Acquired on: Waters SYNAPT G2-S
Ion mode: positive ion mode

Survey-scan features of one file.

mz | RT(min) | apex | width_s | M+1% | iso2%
179.082 | 4.29 | 6.8e2 | 8 | - | -
774.074 | 4.29 | 5.2e2 | 16 | - | -
206.102 | 4.31 | 1.5e3 | 12 | - | -
181.134 | 4.31 | 1.3e3 | 11 | - | -
562.115 | 4.31 | 1.0e3 | 9 | - | -
310.128 | 4.31 | 9.8e2 | 8 | - | -
154.049 | 4.31 | 9.1e2 | 12 | - | -
153.139 | 4.31 | 9.0e2 | 11 | - | -
122.060 | 4.31 | 8.1e2 | 13 | - | -
240.159 | 4.31 | 8.0e2 | 10 | - | -
156.033 | 4.31 | 6.8e2 | 11 | - | -
199.108 | 4.31 | 6.8e2 | 12 | - | -
531.074 | 4.31 | 6.4e2 | 10 | - | -
224.113 | 4.31 | 6.1e2 | 14 | - | -
393.140 | 4.31 | 5.1e2 | 12 | - | -
116.107 | 4.33 | 2.2e3 | 4 | - | -
689.088 | 4.33 | 1.8e3 | 6 | 53 | -
187.075 | 4.33 | 1.5e3 | 7 | - | -
437.102 | 4.33 | 1.2e3 | 6 | - | -
447.091 | 4.33 | 1.0e3 | 19 | 27 | -
844.127 | 4.33 | 8.8e2 | 5 | 81 | -
626.578 | 4.33 | 7.0e2 | 10 | - | -
762.084 | 4.33 | 6.7e2 | 6 | 55 | -
759.613 | 4.33 | 6.6e2 | 9 | 73 | -
768.118 | 4.33 | 6.2e2 | 10 | - | -
789.051 | 4.33 | 5.8e2 | 13 | - | -
243.112 | 4.33 | 5.7e2 | 9 | - | -
781.615 | 4.33 | 5.6e2 | 6 | - | -
822.116 | 4.33 | 5.5e2 | 8 | 59 | -
177.103 | 4.33 | 5.3e2 | 5 | - | -
563.571 | 4.33 | 5.2e2 | 6 | - | -
751.594 | 4.35 | 2.6e3 | 6 | 63 | -
165.102 | 4.35 | 2.6e3 | 5 | - | -
183.113 | 4.35 | 2.3e3 | 6 | - | -
814.101 | 4.35 | 2.2e3 | 6 | 76 | 24
223.144 | 4.35 | 8.9e2 | 3 | - | -
610.185 | 4.35 | 8.8e2 | 20 | 61 | -
812.144 | 4.35 | 6.9e2 | 5 | - | -
180.102 | 4.35 | 6.6e2 | 5 | - | -
312.089 | 4.35 | 6.5e2 | 6 | - | -
276.158 | 4.35 | 6.3e2 | 5 | - | -
227.139 | 4.35 | 5.4e2 | 5 | - | -
414.006 | 4.35 | 5.2e2 | 20 | - | -
204.149 | 4.37 | 2.1e3 | 3 | - | -
398.032 | 4.37 | 9.0e2 | 17 | - | -
175.122 | 4.37 | 6.9e2 | 3 | - | -
273.018 | 4.37 | 6.1e2 | 15 | - | -
558.127 | 4.37 | 5.6e2 | 11 | - | -
100.076 | 4.39 | 1.3e3 | 4 | - | -
433.111 | 4.39 | 8.0e2 | 10 | - | -
225.123 | 4.39 | 6.5e2 | 6 | - | -
128.106 | 4.39 | 6.4e2 | 4 | - | -
209.128 | 4.40 | 1.8e3 | 14 | - | -
218.139 | 4.40 | 1.5e3 | 7 | 17 | -
523.047 | 4.40 | 7.7e2 | 13 | - | -
170.064 | 4.40 | 5.9e2 | 4 | - | -
333.136 | 4.40 | 4.9e2 | 12 | - | -
255.065 | 4.42 | 2.0e3 | 8 | 18 | -
139.050 | 4.42 | 1.1e3 | 18 | - | -
120.102 | 4.42 | 8.0e2 | 3 | - | -
274.119 | 4.44 | 2.2e3 | 3 | - | -
152.071 | 4.44 | 1.1e3 | 5 | - | -
362.369 | 4.44 | 1.0e3 | 20 | - | -
459.474 | 4.44 | 7.8e2 | 19 | - | -
169.097 | 4.44 | 6.3e2 | 4 | - | -
268.300 | 4.45 | 8.3e2 | 22 | 21 | -
698.216 | 4.45 | 7.6e2 | 3 | - | -
514.533 | 4.47 | 2.0e3 | 21 | - | -
240.269 | 4.47 | 1.2e3 | 22 | - | -
168.150 | 4.47 | 1.1e3 | 4 | - | -
284.331 | 4.47 | 1.1e3 | 19 | - | -
215.118 | 4.47 | 7.6e2 | 14 | - | -
121.040 | 4.47 | 4.9e2 | 21 | - | -
114.091 | 4.49 | 2.3e3 | 4 | - | -
486.502 | 4.49 | 1.5e3 | 20 | - | -
391.207 | 4.49 | 8.0e2 | 4 | - | -
273.076 | 4.49 | 7.3e2 | 20 | - | -
684.201 | 4.51 | 1.4e3 | 10 | - | -
196.083 | 4.51 | 9.4e2 | 12 | - | -
211.144 | 4.51 | 6.8e2 | 4 | - | -
120.045 | 4.51 | 5.8e2 | 16 | - | -
458.471 | 4.52 | 2.3e3 | 20 | - | -
832.240 | 4.52 | 8.7e2 | 10 | 65 | 47
515.537 | 4.52 | 8.5e2 | 20 | - | -
760.216 | 4.52 | 7.6e2 | 6 | - | -
759.226 | 4.52 | 7.0e2 | 12 | - | -
268.165 | 4.52 | 6.5e2 | 8 | - | -
161.099 | 4.52 | 5.9e2 | 12 | - | -
307.201 | 4.52 | 5.0e2 | 12 | - | -
326.087 | 4.54 | 1.2e3 | 22 | 24 | -
206.117 | 4.54 | 1.1e3 | 5 | - | -
759.216 | 4.54 | 9.5e2 | 10 | - | -
305.185 | 4.54 | 8.1e2 | 7 | - | -
550.628 | 4.54 | 7.0e2 | 20 | 39 | -
417.117 | 4.54 | 5.7e2 | 12 | - | -
150.056 | 4.56 | 1.4e3 | 27 | - | -
100.076 | 4.56 | 6.6e2 | 7 | - | -
435.131 | 4.56 | 6.3e2 | 6 | - | -
174.112 | 4.57 | 1.6e3 | 12 | - | -
239.139 | 4.57 | 1.2e3 | 8 | 18 | -
